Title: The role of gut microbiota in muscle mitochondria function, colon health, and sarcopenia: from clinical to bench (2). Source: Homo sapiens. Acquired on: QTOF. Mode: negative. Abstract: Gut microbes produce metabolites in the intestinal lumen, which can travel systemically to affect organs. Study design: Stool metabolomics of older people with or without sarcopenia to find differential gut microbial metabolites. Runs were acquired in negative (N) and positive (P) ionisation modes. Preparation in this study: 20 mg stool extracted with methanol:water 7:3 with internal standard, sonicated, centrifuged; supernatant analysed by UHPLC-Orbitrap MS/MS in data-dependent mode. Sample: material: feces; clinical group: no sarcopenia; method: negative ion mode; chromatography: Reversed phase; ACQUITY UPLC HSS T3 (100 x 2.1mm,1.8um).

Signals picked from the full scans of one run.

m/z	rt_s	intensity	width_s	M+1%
268.953	771	3.4e2	5	-
226.824	772	4.0e2	21	-
216.858	772	2.9e2	6	-
200.946	773	4.1e2	17	-
249.846	773	4.1e2	9	-
1036.991	773	2.6e2	7	-
249.836	773	4.3e2	7	-
981.014	773	2.7e2	3	-
514.892	774	2.9e2	6	-
329.841	775	7.9e2	19	-
245.844	775	4.2e2	6	-
113.989	776	2.9e2	7	-
180.831	777	4.5e2	60	-
181.937	778	3.1e2	3	-
118.942	779	3.7e2	8	-
249.839	780	3.8e2	5	-
257.923	780	3.1e2	3	-
305.797	782	5.8e2	41	-
203.858	784	4.2e2	45	-
223.822	784	3.4e2	19	-
168.910	784	2.8e2	3	-
198.907	784	2.8e2	6	-
249.845	785	3.5e2	6	-
221.825	786	5.8e2	18	-
87.926	786	4.7e2	23	-
981.016	786	3.0e2	12	-
314.876	786	3.1e2	4	-
955.969	787	2.7e2	4	-
270.915	788	2.3e2	3	-
200.945	790	3.6e2	21	-
257.819	792	3.8e2	23	-
217.860	792	2.7e2	2	-
209.949	792	2.8e2	4	-
181.937	792	3.0e2	2	-
212.899	792	2.5e2	3	-
245.866	794	8.4e2	40	-
246.868	795	2.8e2	5	-
217.861	797	2.8e2	4	-
227.931	797	2.3e2	3	-
255.821	799	4.3e2	32	-
268.953	799	2.4e2	3	-
186.883	799	3.2e2	5	-
247.866	799	2.8e2	6	-
119.947	800	3.2e2	3	-
981.016	802	3.3e2	14	-
81.954	804	3.2e2	4	-
200.945	804	2.8e2	4	-
59.015	805	2.6e2	4	-
275.824	806	2.8e2	7	-
221.825	806	5.6e2	10	-
149.918	806	2.6e2	3	-
209.949	807	3.9e2	10	-
204.863	809	3.6e2	5	-
195.906	809	3.6e2	22	-
1036.990	809	2.6e2	7	-
246.871	810	3.3e2	5	-
223.822	811	3.3e2	3	-
168.913	811	3.0e2	2	-
203.858	811	2.9e2	10	-
192.933	811	2.6e2	3	-
221.825	815	5.4e2	4	-
146.938	815	2.8e2	3	-
81.954	815	2.7e2	5	-
181.937	815	4.2e2	4	-
168.913	815	2.6e2	3	-
149.918	816	4.0e2	8	-
117.929	816	2.3e2	5	-
143.991	817	3.0e2	4	-
180.831	817	2.9e2	7	-
226.824	818	2.4e2	6	-
59.015	819	3.4e2	11	-
204.863	819	4.3e2	17	-
305.797	820	3.4e2	6	-
305.880	820	2.6e2	9	-
393.893	821	4.3e2	27	-
168.913	822	3.5e2	16	-
955.968	822	2.9e2	4	-
139.874	822	2.6e2	3	-
203.858	823	3.7e2	5	-
267.938	827	4.6e2	25	-
195.906	827	3.6e2	12	-
270.829	827	2.5e2	4	-
223.821	828	2.8e2	4	-
203.858	829	2.9e2	3	-
139.873	829	2.6e2	3	-
217.860	830	2.6e2	6	-
113.989	833	3.8e2	4	-
955.969	835	2.4e2	5	-
1036.993	835	2.8e2	9	-
